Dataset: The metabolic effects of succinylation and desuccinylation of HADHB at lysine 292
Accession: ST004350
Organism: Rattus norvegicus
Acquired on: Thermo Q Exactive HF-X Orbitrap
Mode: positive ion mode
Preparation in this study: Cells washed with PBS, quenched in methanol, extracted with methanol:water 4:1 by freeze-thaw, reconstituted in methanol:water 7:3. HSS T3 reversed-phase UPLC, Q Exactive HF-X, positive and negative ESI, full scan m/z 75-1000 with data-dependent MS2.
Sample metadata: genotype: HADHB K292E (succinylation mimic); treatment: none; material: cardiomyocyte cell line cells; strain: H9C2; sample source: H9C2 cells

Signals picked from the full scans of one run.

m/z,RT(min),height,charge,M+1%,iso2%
250.1782,5.77,2.7e7,1,17,-
229.1794,5.77,1.8e7,1,13,-
211.1695,5.77,1.7e7,1,20,-
95.0862,5.77,1.6e7,1,6,-
193.1587,5.77,1.3e7,1,16,-
175.1483,5.77,1.1e7,1,18,-
109.1016,5.77,1.0e7,1,10,-
181.1222,5.78,1.1e7,1,12,-
131.5338,5.82,2.2e7,-,-,-
216.1955,5.85,2.4e7,1,13,-
342.1905,5.85,1.6e7,1,22,-
145.0648,5.85,1.4e7,1,12,-
132.5314,5.85,9.8e6,-,-,-
158.1538,5.87,3.5e7,1,9,-
761.5934,5.87,9.7e6,-,-,-
225.0605,5.88,3.6e7,1,11,-
248.0592,5.88,2.4e7,1,20,8
225.0424,5.88,1.9e7,-,-,-
250.0382,5.88,1.2e7,-,-,-
278.1749,5.88,1.0e7,1,15,-
223.0639,5.90,3.6e8,-,-,-
224.0629,5.90,6.3e7,-,-,-
288.2893,5.90,5.1e7,1,18,2
264.0904,5.90,3.7e7,-,-,-
255.1599,5.93,1.8e7,1,15,-
292.2337,5.95,6.9e8,1,21,3
83.0610,5.95,1.9e8,1,6,-
291.2282,5.95,5.1e7,-,-,-
333.2602,5.95,2.6e7,1,22,-
80.0501,5.96,1.4e7,1,8,-
172.1696,5.96,1.3e7,-,-,-
825.6341,5.97,4.7e8,1,73,29
430.3459,5.97,2.3e8,1,37,9
842.6631,5.97,1.0e8,1,77,29
395.3085,5.97,5.7e7,1,40,8
145.0648,5.97,3.1e7,1,13,-
376.2923,5.97,2.0e7,-,-,-
91.7350,5.97,1.4e7,-,-,-
91.8464,5.97,1.0e7,-,-,-
359.2877,5.98,6.8e8,1,35,6
377.2974,5.98,6.5e8,1,37,7
358.2810,5.98,2.0e8,-,-,-
807.6238,5.98,4.1e7,1,82,26
342.1906,5.98,3.2e7,1,18,-
341.2788,5.98,2.0e7,1,29,-
824.6287,5.98,1.4e7,-,-,-
233.1177,6.04,1.1e7,1,12,-
172.1697,6.11,2.9e7,1,10,-
302.3063,6.19,5.7e7,1,18,-
297.1330,6.19,4.4e7,1,16,-
402.2411,6.19,1.1e7,1,31,-
415.2121,6.21,1.7e7,-,-,-
235.1695,6.21,1.3e7,1,17,-
253.1803,6.21,1.2e7,1,14,-
327.0079,6.27,2.9e7,1,10,90
436.2276,6.29,2.3e7,1,33,6
98.9845,6.29,1.5e7,-,-,-
140.0109,6.30,1.1e7,-,-,-
300.2892,6.34,4.3e7,1,22,-
431.2050,6.34,2.1e7,1,26,-
526.3174,6.34,9.5e6,-,-,-
310.1641,6.35,2.2e8,1,17,2
282.2791,6.35,5.0e7,1,21,-
133.0649,6.35,1.7e7,1,11,-
178.1226,6.36,1.5e7,-,-,-
203.1066,6.36,1.2e7,1,12,-
293.1380,6.37,3.9e8,1,19,2
145.0649,6.37,3.0e8,1,10,-
468.3088,6.37,7.9e7,1,27,4
233.1177,6.37,6.3e7,1,16,-
205.0864,6.37,5.3e7,1,13,-
315.1192,6.37,2.3e7,1,19,-
163.0751,6.39,6.0e7,1,9,-
119.0859,6.39,5.3e7,1,11,-
135.0806,6.39,5.1e7,1,10,-
375.3304,6.39,3.2e7,1,28,-
205.1226,6.39,3.1e7,1,15,-
460.2704,6.39,1.5e7,1,29,-
91.0545,6.39,1.5e7,1,10,-
331.0928,6.39,1.0e7,1,19,-
432.2380,6.40,8.9e7,1,26,5
281.1372,6.40,1.7e7,1,23,-
107.0857,6.40,1.0e7,-,-,-
316.3205,6.41,2.9e7,1,19,-
437.1929,6.41,1.3e7,1,26,-
256.2265,6.41,1.3e7,1,20,-
415.2123,6.42,3.3e8,1,26,5
500.2761,6.42,3.5e7,1,30,-
542.3216,6.43,1.3e7,1,33,-
186.1847,6.43,9.9e6,-,-,-
180.1384,6.45,2.5e8,1,11,-
209.1906,6.45,4.7e7,1,15,-
191.1798,6.45,2.0e7,1,17,-
250.2166,6.45,1.8e7,1,15,-
302.3056,6.46,1.4e7,1,20,41
524.3685,6.47,1.5e7,-,-,-
253.1614,6.48,1.3e7,1,17,-
748.5226,6.48,1.1e7,-,-,-
368.2998,6.50,2.4e7,1,21,-
412.3257,6.50,2.0e7,1,24,-
351.2730,6.50,9.6e6,-,-,-
233.1177,6.51,1.4e9,1,15,2
244.2269,6.51,1.2e8,1,15,2
752.5608,6.52,1.6e7,-,-,-
452.2773,6.52,1.4e7,1,22,-
703.5728,6.53,1.6e8,1,44,-
494.3236,6.53,1.5e8,1,29,-
750.5464,6.53,3.0e7,1,45,-
724.5241,6.53,2.1e7,-,-,-
191.1062,6.53,1.2e7,1,13,-
701.5585,6.53,1.1e7,-,-,-
389.3440,6.57,1.1e7,1,21,-
361.3027,6.58,2.1e8,-,-,-
362.3075,6.58,9.0e7,1,17,3
482.3233,6.58,3.3e7,1,27,4
707.5362,6.58,1.5e7,-,-,-
379.3155,6.58,1.4e7,1,37,-
793.6458,6.58,1.1e7,-,-,-
360.2986,6.60,4.5e7,-,-,-
526.2929,6.61,7.5e7,1,31,-
735.5672,6.61,2.6e7,1,30,-
720.5468,6.61,1.8e7,-,-,-
502.2938,6.62,1.4e8,1,26,6
330.3372,6.62,1.3e8,1,23,-
758.5668,6.62,1.1e8,-,-,-
733.5566,6.62,6.9e7,-,-,-
782.5714,6.62,3.3e7,-,-,-
568.3370,6.62,2.2e7,1,29,-
772.5865,6.62,1.7e7,-,-,-
756.5523,6.62,1.2e7,-,-,-
784.5853,6.63,3.9e7,1,52,-
746.5648,6.63,3.8e7,1,44,-
478.2936,6.63,1.5e7,1,28,-
725.5270,6.63,1.0e7,-,-,-
438.3525,6.65,1.3e8,1,45,13
875.6918,6.65,6.2e7,-,-,-
876.6943,6.65,5.6e7,1,44,18
718.5838,6.65,2.1e7,1,46,-
766.5736,6.65,1.1e7,1,46,-
768.5904,6.65,1.0e7,1,52,-
834.5938,6.65,9.6e6,-,-,-
689.5618,6.65,9.1e6,-,-,-
794.6034,6.65,9.1e6,1,55,-
420.3408,6.66,2.8e8,1,42,9
760.5798,6.66,2.1e8,1,43,12
732.5546,6.66,1.5e8,-,-,-
520.3373,6.66,9.0e7,1,28,6
786.5947,6.66,8.5e7,1,54,-
734.5711,6.66,7.6e7,-,-,-
419.3342,6.66,6.7e7,-,-,-
544.3399,6.66,5.3e7,1,31,6
759.5758,6.66,4.7e7,-,-,-
705.5905,6.66,4.5e7,1,24,-
810.5998,6.66,4.4e7,1,48,-
706.5359,6.66,4.2e7,1,44,11
783.5713,6.66,1.7e7,-,-,-
184.0729,6.66,1.5e7,-,-,-
345.3075,6.66,1.5e7,1,31,-
716.5675,6.66,1.1e7,-,-,-
223.0640,6.66,9.8e6,-,-,-
808.5844,6.67,2.7e7,1,52,-
731.6095,6.67,2.5e7,-,-,-
730.5331,6.67,1.8e7,1,43,-
704.5247,6.67,9.3e6,1,42,-
217.1592,6.68,1.9e8,1,17,-
200.2001,6.68,3.2e7,1,16,-
137.0961,6.68,1.1e7,-,-,-
298.3092,6.70,2.2e7,1,19,-
528.3086,6.71,6.0e7,1,28,6
508.3392,6.71,1.9e7,1,31,-
403.3606,6.73,4.7e9,1,26,4
100.8375,6.73,4.2e7,-,-,-
805.7168,6.73,3.7e7,1,42,13
100.8418,6.73,3.0e7,-,-,-
341.2679,6.73,1.8e7,1,22,-
402.3535,6.73,1.7e7,-,-,-
454.3388,6.73,1.3e7,1,30,-
101.0885,6.73,1.1e7,-,-,-
400.3427,6.75,3.1e7,1,24,-
558.4180,6.75,1.8e7,1,29,-
276.1588,6.76,3.3e7,1,21,-
470.3659,6.76,3.0e7,1,31,-
426.3432,6.76,2.8e7,1,22,-
514.3936,6.76,2.6e7,1,33,-
338.1963,6.76,2.4e7,1,17,-
291.1958,6.76,2.2e7,1,23,-
382.3155,6.76,1.1e7,-,-,-
526.5275,6.77,2.2e8,-,-,-
527.5341,6.77,1.4e8,1,23,-
525.5236,6.77,1.4e8,-,-,-
524.5161,6.77,4.9e7,-,-,-
523.5053,6.77,1.4e7,-,-,-
321.1683,6.80,4.7e7,1,19,-
454.2925,6.80,4.3e7,1,20,-
145.0648,6.80,3.2e7,-,-,-
80.0501,6.81,9.8e6,-,-,-
496.3413,6.82,3.5e8,1,27,5
759.5667,6.83,3.4e7,-,-,-
403.3130,6.85,1.1e7,-,-,-
768.5903,6.86,8.9e6,-,-,-
734.5710,6.87,5.1e7,-,-,-
235.1695,6.88,9.8e6,-,-,-
766.5801,6.88,9.0e6,1,46,-
718.5838,6.90,1.5e7,1,35,-
480.3061,6.91,4.0e7,1,28,-
714.5692,6.91,1.5e7,1,52,-
522.3566,6.92,1.7e8,1,30,-
438.2987,6.93,6.7e7,1,25,-
748.5230,6.93,1.0e7,1,57,-
480.3456,6.93,9.9e6,1,26,-
660.4908,6.95,3.9e7,1,36,-
704.5152,6.95,2.1e7,1,40,-
572.4393,6.96,2.6e8,1,33,7
616.4645,6.96,9.4e7,1,35,9
577.3891,6.96,1.6e7,1,29,-
272.2574,6.96,1.2e7,-,-,-
555.4102,6.96,9.4e6,-,-,-
528.4108,6.97,6.2e8,1,30,6
533.3639,6.97,4.3e7,1,36,8
511.3831,6.97,3.7e7,1,18,-
291.2524,6.97,2.2e7,-,-,-
308.2787,6.97,2.0e7,-,-,-
484.3830,6.98,1.5e9,1,27,5
423.3315,6.98,3.4e8,1,25,4
379.3039,6.98,2.9e8,1,22,3
467.3583,6.98,1.4e8,1,20,3
335.2779,6.98,4.2e7,1,22,-
402.2890,6.98,2.3e7,-,-,-
110.0912,6.98,1.6e7,-,-,-
121.0983,6.98,9.7e6,-,-,-
440.3600,7.00,2.2e9,1,25,4
396.3317,7.00,8.9e8,1,23,3
445.3118,7.00,2.0e8,1,26,-
489.3416,7.00,9.7e7,1,30,6
461.2862,7.00,6.4e7,1,24,10
352.3057,7.00,4.6e7,1,20,-
417.2590,7.00,2.5e7,-,-,-
110.0867,7.00,2.1e7,-,-,-
121.0928,7.00,1.3e7,-,-,-
283.1749,7.00,1.2e7,-,-,-
505.3111,7.01,4.3e7,1,26,-
549.3373,7.01,2.4e7,-,-,-
239.1489,7.01,1.0e7,-,-,-
401.2860,7.03,1.0e8,-,-,-
468.3916,7.03,2.5e7,-,-,-
424.3619,7.03,1.2e7,1,32,-
447.3207,7.03,1.0e7,-,-,-
734.5616,7.06,3.8e7,-,-,-
338.3400,7.07,5.2e7,1,25,4
734.5714,7.07,3.8e7,-,-,-
670.5449,7.07,2.9e7,1,36,10
718.5839,7.07,1.1e7,1,39,-
146.1172,7.09,1.2e7,-,-,-
844.6755,7.11,1.4e7,1,50,-
806.5773,7.13,1.2e7,1,39,-
104.1075,7.16,1.5e8,1,5,-
674.5047,7.16,7.1e7,1,30,10
718.5272,7.16,3.7e7,1,42,-
586.4532,7.17,1.4e8,1,32,7
630.4764,7.17,1.1e8,1,35,8
635.4330,7.17,1.2e7,1,30,-
542.4232,7.18,8.9e7,1,31,6
498.4014,7.18,3.0e7,1,27,5
591.4082,7.18,1.5e7,1,35,-
547.3794,7.18,1.3e7,1,28,-
454.3754,7.20,1.0e7,-,-,-
124.0869,7.22,1.5e7,-,-,-
776.5678,7.33,1.4e7,1,43,13
732.5457,7.35,3.2e7,-,-,-
688.5227,7.36,3.8e7,1,39,10
644.4968,7.37,5.1e7,1,36,9
600.4667,7.38,5.6e7,1,35,7
605.4252,7.38,1.1e7,1,34,6
556.4406,7.40,6.5e7,1,29,6
512.4148,7.41,8.2e7,1,30,5
561.3980,7.41,1.4e7,1,30,7
577.3741,7.41,9.3e6,1,32,13
468.3903,7.42,6.0e7,1,26,5
473.3426,7.42,2.1e7,1,26,4
517.3690,7.42,2.0e7,1,29,7
424.3618,7.42,1.3e7,1,26,4
533.3434,7.42,1.1e7,1,29,12
790.5885,7.54,1.3e7,1,44,13
746.5647,7.55,2.0e7,1,41,11
702.5318,7.56,2.5e7,1,38,-
658.5091,7.57,2.0e7,1,36,9
614.4809,7.59,9.2e6,1,36,9
124.0869,7.75,1.3e7,1,6,-
804.6012,7.79,1.1e7,1,48,-
760.5797,7.80,2.0e7,1,44,12
716.5513,7.81,1.3e7,1,39,13
124.0869,8.06,9.2e6,-,-,-
818.6236,8.08,9.3e6,1,44,15
774.5962,8.09,9.9e6,1,41,11
124.0874,8.46,2.4e8,1,7,-
124.0868,8.61,3.0e7,1,7,-
83.0610,8.61,9.5e6,1,5,-
104.9928,8.73,3.8e8,-,-,-
199.0013,8.73,3.2e8,-,-,-
782.5716,8.73,1.4e8,1,48,22
118.0866,8.73,1.3e8,1,5,-
200.9960,8.73,1.2e8,-,-,-
105.0425,8.73,1.1e8,-,-,-
146.0186,8.73,9.9e7,-,-,-
754.5330,8.73,8.4e7,1,46,-
140.0679,8.73,7.8e7,-,-,-
808.5848,8.73,7.2e7,1,55,-
780.5537,8.73,6.0e7,1,45,-
761.5932,8.73,5.5e7,-,-,-
120.1019,8.73,5.1e7,-,-,-
756.5530,8.73,4.5e7,1,7,-
734.5707,8.73,3.8e7,1,33,-
810.5997,8.73,3.6e7,1,41,19
768.5505,8.73,2.8e7,-,-,-
806.5654,8.73,2.5e7,-,-,-
774.5347,8.73,2.3e7,1,45,-
144.9824,8.73,1.8e7,-,-,-
834.5944,8.73,1.2e7,1,53,-
685.4386,8.73,1.2e7,-,-,-
742.5321,8.73,1.1e7,-,-,-
156.0420,8.73,1.0e7,-,-,-
79.9901,8.73,1.0e7,-,-,-
116.0820,8.73,9.5e6,-,-,-
703.5723,8.75,9.3e7,1,41,-
732.5538,8.75,7.0e7,1,45,-
758.5677,8.75,5.2e7,1,22,-
413.2658,8.75,2.9e7,-,-,-
787.6017,8.75,2.8e7,1,15,-
705.5897,8.75,2.5e7,-,-,-
750.5458,8.75,2.4e7,1,47,-
222.0055,8.75,2.3e7,-,-,-
724.5236,8.75,2.1e7,-,-,-
237.9780,8.75,1.8e7,-,-,-
731.6097,8.75,1.6e7,-,-,-
238.0273,8.75,1.0e7,-,-,-
111.0208,8.76,1.0e9,-,-,-
102.0345,8.76,6.0e8,-,-,-
112.0183,8.76,4.1e8,-,-,-
111.5188,8.76,2.8e8,1,14,1
131.5338,8.76,2.6e8,-,-,-
181.0280,8.76,1.9e8,1,7,-
94.0457,8.76,1.6e8,-,-,-
122.5474,8.76,1.5e8,-,-,-
109.5220,8.76,1.2e8,-,-,-
132.5313,8.76,1.1e8,-,-,-
81.5211,8.76,8.3e7,-,-,-
139.9878,8.76,7.7e7,1,4,41
90.5074,8.76,6.4e7,-,-,-
139.0177,8.76,6.0e7,-,-,-
199.9985,8.76,5.8e7,-,-,-
113.0170,8.76,5.6e7,-,-,-
102.5359,8.76,5.5e7,-,-,-
90.5266,8.76,4.0e7,-,-,-
196.0040,8.76,3.7e7,-,-,-
181.0154,8.76,3.3e7,-,-,-
222.0552,8.76,2.9e7,-,-,-
91.5051,8.76,2.7e7,-,-,-
140.0017,8.76,2.7e7,-,-,-
132.0359,8.76,2.6e7,-,-,-
82.5377,8.76,2.5e7,-,-,-
95.0445,8.76,2.5e7,-,-,-
100.0116,8.76,2.3e7,-,-,-
94.5465,8.76,2.2e7,-,-,-
91.0064,8.76,2.2e7,-,-,-
120.0257,8.76,2.0e7,-,-,-
399.7663,8.76,1.8e7,2,52,-
89.0087,8.76,1.7e7,-,-,-
97.9919,8.76,1.6e7,-,-,-
123.0489,8.76,1.6e7,-,-,-
482.3236,8.76,1.5e7,-,-,-
104.0306,8.76,1.4e7,-,-,-
130.5331,8.76,1.4e7,-,-,-
183.0105,8.76,1.3e7,-,-,-
123.0411,8.76,1.3e7,-,-,-
133.5301,8.76,1.3e7,-,-,-
133.0329,8.76,1.2e7,-,-,-
391.2853,8.76,1.2e7,1,43,-
748.5259,8.76,1.2e7,1,57,-
207.0172,8.76,1.2e7,-,-,-
157.9882,8.76,1.1e7,-,-,-
99.5125,8.76,1.1e7,-,-,-
391.7791,8.76,9.8e6,2,53,-
114.5586,8.76,9.6e6,-,-,-
180.0448,8.76,9.5e6,-,-,-
198.0168,8.76,9.4e6,-,-,-
164.0667,8.76,9.3e6,-,-,-
140.9857,8.76,9.1e6,-,-,-
760.5900,8.77,7.1e7,-,-,-
403.3603,8.77,6.3e7,1,25,-
156.9909,8.77,5.8e7,-,-,-
786.6055,8.77,3.0e7,-,-,-
158.9864,8.77,2.1e7,-,-,-
114.0171,8.77,1.6e7,-,-,-
400.7658,8.77,1.5e7,-,-,-
98.0141,8.77,1.4e7,-,-,-
746.5648,8.77,1.4e7,1,40,-
752.5603,8.77,1.4e7,1,36,-
762.5875,8.77,1.3e7,1,20,-
358.3681,8.77,1.3e7,1,27,-
153.9930,8.77,1.2e7,-,-,-
